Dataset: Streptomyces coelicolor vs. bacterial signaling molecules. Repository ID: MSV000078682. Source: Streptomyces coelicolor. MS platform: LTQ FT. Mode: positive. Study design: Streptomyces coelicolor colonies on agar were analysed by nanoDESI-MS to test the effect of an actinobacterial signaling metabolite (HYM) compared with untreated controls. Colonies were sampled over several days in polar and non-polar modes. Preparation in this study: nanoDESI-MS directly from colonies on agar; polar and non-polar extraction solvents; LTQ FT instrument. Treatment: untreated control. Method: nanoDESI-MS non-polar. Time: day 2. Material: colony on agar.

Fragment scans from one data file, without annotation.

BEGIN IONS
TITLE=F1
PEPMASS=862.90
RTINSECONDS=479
548.41 131
603.55 32
621.27 32
641.45 126
663.18 33
763.73 33
788.41 313
830.00 47
843.14 121
844.34 999
845.37 136
846.31 76
END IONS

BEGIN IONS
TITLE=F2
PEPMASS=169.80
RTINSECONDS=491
69.93 129
88.95 18
108.86 16
120.97 41
123.03 31
124.01 38
125.04 19
126.04 12
133.04 32
134.09 18
141.05 126
142.07 34
150.95 867
151.94 999
153.00 13
END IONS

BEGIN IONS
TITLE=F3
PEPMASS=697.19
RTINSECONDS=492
311.34 299
360.45 67
453.25 81
550.40 79
568.33 227
583.64 60
597.38 318
599.26 76
639.58 104
651.38 179
652.55 71
653.44 98
665.45 59
677.33 79
678.41 856
679.33 999
680.44 529
681.46 148
END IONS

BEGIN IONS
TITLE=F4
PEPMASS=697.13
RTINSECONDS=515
311.45 100
341.23 69
453.32 82
550.25 79
565.24 68
568.39 110
597.21 244
598.25 78
599.35 79
651.49 127
652.43 61
653.34 87
677.46 212
678.36 447
679.36 999
680.25 348
681.37 80
686.59 62
END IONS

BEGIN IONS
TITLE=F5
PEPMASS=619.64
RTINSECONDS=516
244.20 83
275.10 83
282.27 135
338.38 370
341.13 999
342.24 91
379.20 235
391.23 172
503.33 91
504.43 99
505.28 73
506.14 465
507.28 121
575.51 83
600.32 584
601.30 703
602.33 395
603.33 109
END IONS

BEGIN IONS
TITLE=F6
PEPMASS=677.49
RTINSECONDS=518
338.39 152
339.39 193
417.21 124
435.24 146
515.30 674
516.39 189
530.21 96
547.33 94
548.37 72
563.36 101
564.29 162
565.41 85
614.39 81
632.37 156
658.32 467
659.35 999
660.31 413
661.40 150
END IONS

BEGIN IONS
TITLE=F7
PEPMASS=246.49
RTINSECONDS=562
85.89 391
116.07 59
119.95 56
128.95 381
132.93 338
147.04 148
147.92 519
199.17 57
200.06 66
201.12 118
211.08 70
217.08 91
218.04 82
219.13 66
227.10 160
228.07 590
229.00 999
230.05 79
END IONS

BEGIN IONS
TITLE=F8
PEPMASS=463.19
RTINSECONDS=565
247.07 99
316.19 125
334.03 80
347.25 76
348.14 442
349.28 184
350.30 89
365.14 695
366.22 243
398.27 140
401.22 71
419.28 61
431.43 81
444.28 404
445.19 999
446.20 233
447.29 134
453.60 128
END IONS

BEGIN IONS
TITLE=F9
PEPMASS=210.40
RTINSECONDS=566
69.92 93
95.95 121
109.92 59
125.01 53
135.94 122
163.07 60
163.99 279
165.96 332
167.02 55
168.93 132
181.01 911
182.11 190
183.17 303
191.04 104
191.99 999
192.97 285
194.03 64
200.39 75
END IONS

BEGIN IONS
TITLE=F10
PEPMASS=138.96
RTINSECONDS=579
55.78 26
68.92 14
73.95 203
80.96 73
81.88 44
92.97 67
94.85 262
95.86 305
96.94 44
107.74 16
109.04 83
109.96 251
110.95 126
111.89 30
113.92 19
119.88 149
120.93 999
121.97 94
END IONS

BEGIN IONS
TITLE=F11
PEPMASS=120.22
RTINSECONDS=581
57.83 16
58.87 26
71.88 183
72.88 303
73.88 944
90.97 23
92.91 232
93.83 30
101.79 999
102.98 101
103.91 17
END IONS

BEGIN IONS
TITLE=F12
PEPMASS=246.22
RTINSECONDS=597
85.89 818
115.99 50
120.03 173
129.01 354
132.00 102
132.87 370
147.07 261
147.94 581
180.97 341
199.10 190
200.10 99
201.11 94
217.06 391
218.06 78
219.19 62
227.02 698
228.04 859
229.03 999
END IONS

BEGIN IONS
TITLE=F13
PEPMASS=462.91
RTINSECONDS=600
247.19 160
316.17 220
343.23 114
347.33 70
348.23 166
349.25 93
350.31 69
365.25 422
366.21 180
398.28 98
401.31 74
418.37 67
431.44 134
444.19 686
445.16 999
446.34 125
447.24 140
453.90 139
END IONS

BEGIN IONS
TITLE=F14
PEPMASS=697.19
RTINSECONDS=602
311.40 79
453.23 75
454.05 36
568.47 60
579.23 39
580.01 96
581.47 56
583.36 53
590.41 34
597.36 221
643.23 39
651.49 59
652.38 59
670.32 35
678.38 370
679.34 999
680.38 484
681.39 117
END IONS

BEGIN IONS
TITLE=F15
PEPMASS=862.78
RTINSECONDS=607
548.34 244
620.45 39
641.36 146
643.27 39
747.41 112
767.78 95
768.45 52
773.31 114
774.55 45
781.45 39
788.43 224
820.91 39
833.18 44
843.38 482
844.41 999
845.28 223
END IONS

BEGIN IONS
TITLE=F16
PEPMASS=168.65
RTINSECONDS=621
69.97 259
76.91 27
88.90 19
94.90 169
119.93 925
121.00 304
121.94 999
122.96 20
123.94 212
125.04 36
126.97 96
138.92 21
140.01 38
141.05 172
147.95 17
149.98 185
150.91 374
152.02 162
END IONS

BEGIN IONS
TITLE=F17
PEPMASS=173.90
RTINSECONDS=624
70.00 546
71.91 109
86.00 139
86.96 136
113.95 552
115.90 999
127.02 509
128.03 679
131.04 332
143.05 166
145.10 126
146.00 105
147.00 149
155.05 659
155.96 785
157.05 211
164.48 146
165.09 124
END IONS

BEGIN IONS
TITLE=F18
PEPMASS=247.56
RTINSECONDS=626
86.03 125
116.04 84
118.02 86
129.12 94
130.06 33
131.97 24
133.00 86
146.91 46
147.87 495
149.03 29
175.13 30
201.02 163
202.15 69
211.01 45
219.12 76
229.01 999
229.96 290
231.13 54
END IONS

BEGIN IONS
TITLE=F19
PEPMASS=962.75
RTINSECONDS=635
548.23 191
549.45 30
570.28 66
717.45 34
736.45 12
740.33 290
741.45 52
792.26 999
793.36 451
862.50 26
887.49 202
888.37 90
916.36 10
943.22 21
945.36 67
END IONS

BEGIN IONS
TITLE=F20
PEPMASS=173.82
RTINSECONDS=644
69.96 804
71.99 361
86.03 188
86.91 339
113.97 884
116.03 999
127.02 732
128.03 785
129.01 208
130.05 207
131.07 411
132.05 230
140.99 167
144.98 272
154.98 878
156.04 824
157.10 298
165.09 255
END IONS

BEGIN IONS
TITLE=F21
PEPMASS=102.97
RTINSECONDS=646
55.83 561
56.87 64
57.91 31
71.94 35
73.95 742
75.04 25
83.79 999
84.92 181
END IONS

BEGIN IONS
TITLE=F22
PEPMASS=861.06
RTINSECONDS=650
588.23 60
746.36 34
747.41 78
800.45 34
802.40 75
821.09 34
842.44 354
843.44 999
844.54 457
845.42 141
END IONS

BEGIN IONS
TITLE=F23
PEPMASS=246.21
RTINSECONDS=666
85.90 757
119.99 213
128.95 387
132.05 58
132.93 362
147.03 216
147.90 503
181.02 295
199.05 170
199.99 126
201.12 115
217.04 400
218.08 85
219.10 63
227.06 593
228.08 834
229.07 999
237.12 54
END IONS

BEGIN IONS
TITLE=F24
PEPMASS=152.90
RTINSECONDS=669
103.94 22
105.91 250
106.99 29
107.98 16
108.99 27
110.01 27
110.96 60
111.87 35
123.00 31
123.97 26
124.97 34
128.96 12
133.91 405
134.85 999
135.96 75
143.74 21
END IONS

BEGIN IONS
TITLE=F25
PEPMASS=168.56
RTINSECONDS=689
69.95 274
76.93 44
84.00 15
94.98 140
119.94 999
121.06 313
121.95 875
123.10 22
123.99 234
125.03 30
125.81 19
126.98 58
139.97 32
141.01 190
150.02 185
150.92 370
152.02 178
159.37 37
END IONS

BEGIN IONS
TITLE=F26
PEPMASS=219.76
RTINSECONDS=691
71.89 57
73.94 30
85.99 127
89.99 25
117.99 22
119.93 15
129.01 10
130.09 11
131.94 109
148.04 36
173.09 282
176.14 11
191.05 11
200.97 999
202.02 110
203.21 26
END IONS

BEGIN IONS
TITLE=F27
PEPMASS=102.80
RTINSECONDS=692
55.93 546
56.96 16
71.94 42
73.89 640
74.92 39
83.89 999
84.89 156
END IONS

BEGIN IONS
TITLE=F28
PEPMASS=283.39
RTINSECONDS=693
163.11 39
170.07 41
184.19 35
192.03 758
192.55 178
193.10 190
198.20 51
226.17 35
247.14 463
248.09 144
250.12 280
251.27 41
264.19 88
265.15 999
266.22 269
273.01 247
273.56 83
274.07 105
END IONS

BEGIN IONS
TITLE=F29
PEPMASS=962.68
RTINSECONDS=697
548.26 144
570.55 14
740.45 245
741.24 73
792.30 999
793.37 440
887.41 249
888.63 56
929.36 14
944.41 75
945.36 14
END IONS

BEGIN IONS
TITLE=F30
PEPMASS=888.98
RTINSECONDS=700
383.28 425
530.41 31
612.36 14
627.37 999
661.41 100
772.32 31
870.42 110
871.47 171
END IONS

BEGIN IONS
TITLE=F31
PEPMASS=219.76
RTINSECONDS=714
71.93 40
73.91 21
86.02 119
89.95 32
118.02 14
120.03 14
130.12 12
131.98 99
147.95 46
173.09 270
173.99 23
175.11 12
185.16 13
191.01 21
201.03 999
202.00 107
203.14 22
END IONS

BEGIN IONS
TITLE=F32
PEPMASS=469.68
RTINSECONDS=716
244.22 51
260.09 166
324.34 257
338.28 999
354.40 49
357.34 150
380.27 27
400.27 23
421.27 25
426.31 54
442.50 44
450.33 113
451.21 382
452.25 441
453.41 50
459.78 52
460.32 79
461.27 91
END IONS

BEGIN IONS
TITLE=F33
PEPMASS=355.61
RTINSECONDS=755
176.04 33
253.14 32
311.18 15
319.39 335
320.54 70
323.31 41
336.31 504
337.30 999
338.32 251
339.13 42
345.64 53
END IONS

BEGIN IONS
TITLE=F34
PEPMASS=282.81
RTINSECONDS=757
128.07 41
135.06 33
142.09 35
149.09 46
156.05 35
163.08 32
170.17 34
177.19 39
184.24 47
198.20 38
212.18 40
226.19 38
247.16 563
248.20 110
250.13 360
251.18 55
265.17 999
266.16 180
END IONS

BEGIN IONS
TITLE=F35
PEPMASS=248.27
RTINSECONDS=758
80.96 151
95.01 208
106.95 118
108.99 227
121.02 328
122.95 143
135.07 710
136.99 272
149.07 978
150.00 103
151.10 214
163.16 999
164.17 164
165.24 152
177.14 860
191.07 755
192.16 110
205.05 168
END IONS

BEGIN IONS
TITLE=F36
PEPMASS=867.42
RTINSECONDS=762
591.32 57
623.41 64
626.44 208
669.41 65
739.03 51
750.31 58
752.41 71
757.68 54
795.04 63
803.50 76
822.46 102
824.60 52
825.32 55
845.22 160
848.47 999
849.52 650
850.41 390
853.82 126
END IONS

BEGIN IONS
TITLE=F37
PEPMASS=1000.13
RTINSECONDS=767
474.31 157
475.36 127
594.36 138
684.31 321
685.36 999
686.28 122
741.41 82
772.32 134
790.41 85
947.86 88
951.55 197
956.45 175
980.38 351
981.47 709
982.67 393
983.54 379
984.38 502
985.14 78
END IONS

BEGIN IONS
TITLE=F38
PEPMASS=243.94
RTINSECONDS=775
85.99 28
112.00 58
128.91 152
129.90 65
146.99 848
181.13 30
184.09 24
185.02 43
197.09 40
198.19 63
199.17 30
209.07 66
215.15 33
217.16 48
225.00 382
226.02 924
227.00 999
234.66 29
END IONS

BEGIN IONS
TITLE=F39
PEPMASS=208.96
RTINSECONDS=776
69.91 28
83.97 81
110.01 39
124.88 188
136.03 103
137.89 37
153.03 67
163.15 32
164.02 156
165.14 35
166.08 304
178.08 24
179.10 22
180.99 999
190.09 124
190.99 129
191.97 579
200.11 38
END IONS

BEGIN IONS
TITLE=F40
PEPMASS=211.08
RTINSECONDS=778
69.86 255
85.90 140
95.95 123
138.11 52
150.12 50
155.06 55
164.07 62
164.99 41
165.98 243
167.03 92
169.05 76
181.11 45
182.04 204
183.07 999
184.10 150
192.01 630
193.00 428
194.16 269
END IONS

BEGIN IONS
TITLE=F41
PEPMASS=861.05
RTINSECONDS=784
617.15 21
619.38 101
620.30 29
713.44 12
746.35 78
747.48 43
760.42 31
761.27 18
762.45 16
787.13 17
815.49 19
817.50 12
839.12 16
841.43 78
842.42 90
843.35 999
844.41 446
845.49 85
END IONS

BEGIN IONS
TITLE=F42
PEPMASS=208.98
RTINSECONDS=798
69.93 31
83.89 101
110.07 39
124.92 193
135.97 117
137.91 45
147.97 45
152.83 80
162.03 34
163.08 41
163.92 186
165.11 41
165.96 292
181.03 999
190.08 122
191.07 136
191.98 560
200.18 32
END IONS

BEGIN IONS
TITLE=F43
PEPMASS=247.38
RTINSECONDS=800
83.94 56
115.96 80
118.05 120
128.98 656
130.07 56
133.00 126
146.97 119
148.00 122
157.11 60
183.12 61
200.13 82
201.14 55
202.14 83
219.01 117
228.09 630
229.05 999
230.01 414
231.05 79
END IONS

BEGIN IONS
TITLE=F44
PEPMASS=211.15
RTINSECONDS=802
69.94 209
86.07 69
95.94 177
137.00 54
150.06 75
155.08 46
164.02 96
164.96 67
165.95 432
167.03 121
169.06 250
182.10 315
183.08 854
184.12 240
192.04 999
193.01 569
193.96 264
195.12 61
END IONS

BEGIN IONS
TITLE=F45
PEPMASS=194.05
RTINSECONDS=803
138.82 36
147.09 35
148.00 260
149.07 999
151.18 127
164.18 33
165.05 488
166.11 436
175.87 97
185.09 144
END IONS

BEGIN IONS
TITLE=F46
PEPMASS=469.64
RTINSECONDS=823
260.09 201
284.09 33
324.18 256
338.35 999
339.36 42
342.24 83
348.27 39
353.15 80
357.22 184
406.36 35
433.36 30
434.27 32
450.56 379
451.31 588
452.17 629
453.18 33
460.18 36
460.72 145
END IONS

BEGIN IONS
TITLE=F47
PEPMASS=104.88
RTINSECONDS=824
55.79 999
56.99 32
57.89 117
59.95 171
85.94 144
86.82 453
END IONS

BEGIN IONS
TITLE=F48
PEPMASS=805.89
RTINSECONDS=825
527.32 999
528.38 208
740.73 27
747.09 29
787.36 306
788.32 191
789.18 29
790.45 27
END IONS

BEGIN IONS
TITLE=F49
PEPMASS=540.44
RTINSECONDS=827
202.95 81
314.45 155
360.45 331
400.68 101
427.18 146
481.36 39
496.45 58
497.32 98
508.91 37
511.45 37
512.32 88
521.30 385
522.24 999
523.17 590
527.18 41
528.14 108
530.45 36
531.82 38
END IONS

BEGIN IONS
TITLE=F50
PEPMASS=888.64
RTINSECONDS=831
383.28 468
514.13 84
627.41 999
661.27 36
864.95 65
870.33 180
871.41 71
END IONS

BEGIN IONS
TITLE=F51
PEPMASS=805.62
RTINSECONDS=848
527.31 999
528.36 374
719.04 56
755.18 28
778.09 30
786.55 35
787.46 124
788.46 157
END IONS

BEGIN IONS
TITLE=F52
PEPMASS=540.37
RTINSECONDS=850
203.09 51
244.04 107
360.36 189
411.19 195
427.23 127
434.36 51
449.45 67
496.45 180
521.31 634
522.05 999
523.30 687
524.32 114
527.73 67
530.91 79
END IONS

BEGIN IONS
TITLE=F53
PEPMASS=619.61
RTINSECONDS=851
280.25 33
281.28 14
282.17 336
303.25 31
321.38 36
338.29 999
339.33 28
341.10 133
342.18 22
379.23 42
391.30 25
487.28 14
504.27 15
506.23 52
507.28 15
600.28 102
601.31 55
602.14 49
END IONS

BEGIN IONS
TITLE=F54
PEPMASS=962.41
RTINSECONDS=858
548.35 140
549.41 75
570.27 41
597.18 34
740.40 343
741.32 79
742.22 79
789.04 88
792.43 999
793.46 287
887.37 287
END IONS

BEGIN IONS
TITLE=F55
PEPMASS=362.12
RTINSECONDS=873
128.94 76
131.98 111
133.02 113
182.14 163
212.99 91
214.10 448
229.14 634
230.15 184
231.11 186
245.10 304
246.00 908
247.15 127
326.09 83
343.02 612
344.17 999
345.27 258
352.13 118
353.01 178
END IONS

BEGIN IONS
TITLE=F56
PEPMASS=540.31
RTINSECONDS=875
213.14 86
312.14 137
314.27 44
360.36 153
392.27 55
393.14 103
424.13 89
427.14 95
442.36 43
457.68 102
480.00 39
504.09 39
509.31 116
521.40 703
522.20 999
523.20 813
530.18 138
531.27 42
END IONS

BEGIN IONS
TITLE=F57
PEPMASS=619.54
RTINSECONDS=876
280.23 15
282.25 272
303.32 21
321.28 48
338.28 999
339.33 27
341.24 108
379.19 32
503.25 15
504.38 14
506.20 50
600.33 82
601.30 95
602.33 45
END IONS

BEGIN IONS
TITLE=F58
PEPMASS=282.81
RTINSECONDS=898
142.11 37
156.12 35
163.05 39
170.13 42
177.16 40
192.07 553
192.81 129
198.17 41
212.21 40
247.11 512
248.21 83
250.09 272
251.13 34
264.16 134
265.20 999
266.22 148
273.11 273
273.65 45
END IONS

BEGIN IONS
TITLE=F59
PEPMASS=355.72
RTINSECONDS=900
129.09 106
130.01 135
147.15 304
148.00 123
174.92 116
176.02 168
226.13 103
239.19 105
240.18 102
310.08 154
319.26 100
323.28 93
336.28 105
337.18 999
338.25 816
338.86 60
343.40 58
346.18 335
END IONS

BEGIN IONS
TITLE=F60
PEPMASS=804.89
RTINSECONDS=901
472.45 43
527.34 999
656.36 43
745.14 93
759.36 43
767.36 45
785.64 46
786.42 449
787.60 269
END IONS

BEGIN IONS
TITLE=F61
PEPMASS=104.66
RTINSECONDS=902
55.83 999
56.83 27
57.95 68
59.91 147
60.86 15
85.99 111
86.79 344
END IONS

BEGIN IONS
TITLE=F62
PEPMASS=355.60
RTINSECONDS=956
167.09 13
176.01 107
209.09 15
239.13 31
241.18 16
277.18 14
282.32 27
295.05 32
301.27 14
319.30 175
320.24 58
324.27 12
336.28 483
337.20 999
338.24 326
END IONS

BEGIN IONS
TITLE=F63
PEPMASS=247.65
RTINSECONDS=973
85.94 213
116.01 140
118.05 62
128.96 151
130.04 69
132.92 115
146.92 91
147.92 942
148.98 114
201.03 246
202.07 181
210.98 69
211.98 85
219.00 214
229.04 999
229.99 863
230.97 187
239.28 78
END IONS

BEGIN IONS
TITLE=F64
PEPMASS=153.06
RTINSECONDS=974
71.99 12
103.99 28
105.86 247
106.97 37
107.98 40
109.00 28
109.94 21
110.96 26
111.92 19
121.98 17
122.95 27
124.03 28
124.94 30
126.05 32
133.91 445
134.88 999
135.94 110
144.09 23
END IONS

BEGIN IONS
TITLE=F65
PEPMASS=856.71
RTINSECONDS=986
513.45 45
543.27 49
610.41 104
642.54 175
643.35 217
821.18 47
833.50 104
837.28 406
838.53 999
839.37 295
844.51 107
END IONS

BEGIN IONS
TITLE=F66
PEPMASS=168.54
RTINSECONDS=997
69.88 269
88.91 25
95.04 184
112.91 20
119.91 999
120.98 304
121.90 984
122.99 41
124.00 236
124.99 37
125.77 16
127.01 136
138.96 13
140.08 24
141.09 167
149.89 231
150.93 430
152.05 191
END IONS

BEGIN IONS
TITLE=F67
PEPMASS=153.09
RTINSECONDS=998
72.05 17
103.94 23
105.90 247
106.95 57
107.87 29
109.04 45
109.99 35
110.97 38
111.97 56
123.05 21
124.02 22
125.09 18
126.01 29
129.71 33
133.91 362
134.90 999
136.01 120
144.08 16
END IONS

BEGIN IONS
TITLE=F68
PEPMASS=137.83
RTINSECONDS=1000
56.91 20
71.86 78
80.85 999
93.86 38
94.99 919
96.00 15
109.04 294
110.02 135
117.45 17
118.96 181
120.02 571
120.99 143
126.27 21
129.60 37
132.55 15
END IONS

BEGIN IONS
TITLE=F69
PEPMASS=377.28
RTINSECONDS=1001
132.06 59
211.23 17
227.06 17
229.06 49
231.06 53
245.01 143
247.15 19
249.18 16
260.44 28
261.01 999
262.08 130
316.19 16
341.10 23
358.12 166
359.19 153
360.10 69
367.45 55
368.45 21
END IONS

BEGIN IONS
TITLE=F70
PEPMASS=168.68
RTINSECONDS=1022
69.97 305
76.74 32
94.98 165
112.95 14
119.93 999
120.97 331
121.91 947
122.95 49
124.01 197
125.10 26
126.98 99
133.14 21
136.96 16
141.05 173
150.02 184
150.96 465
152.05 161
159.09 20
END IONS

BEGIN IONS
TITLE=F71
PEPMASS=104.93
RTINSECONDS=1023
55.92 999
56.87 64
57.95 118
59.96 196
85.87 223
86.92 564
87.91 39
END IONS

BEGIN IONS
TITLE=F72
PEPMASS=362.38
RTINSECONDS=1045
133.00 77
182.04 232
214.09 362
215.18 131
229.06 530
230.02 112
231.07 189
245.10 403
245.99 802
247.11 130
249.15 94
318.08 92
326.24 72
343.12 688
344.19 999
345.18 230
352.17 81
353.00 104
END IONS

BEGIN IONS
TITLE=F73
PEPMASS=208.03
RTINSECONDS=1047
83.95 55
124.99 93
135.92 97
137.06 75
161.14 73
162.01 101
163.10 57
164.14 133
166.02 268
179.04 70
180.01 70
180.98 999
188.97 736
189.94 846
191.11 201
192.09 537
198.18 87
199.26 86
END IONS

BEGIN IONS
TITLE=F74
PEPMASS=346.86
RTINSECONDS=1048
129.05 88
165.99 712
199.00 127
213.02 147
214.15 85
215.07 501
227.16 170
229.10 477
230.12 117
247.19 111
256.93 147
303.16 108
328.11 720
329.21 999
330.28 137
336.85 420
337.75 172
338.47 130
END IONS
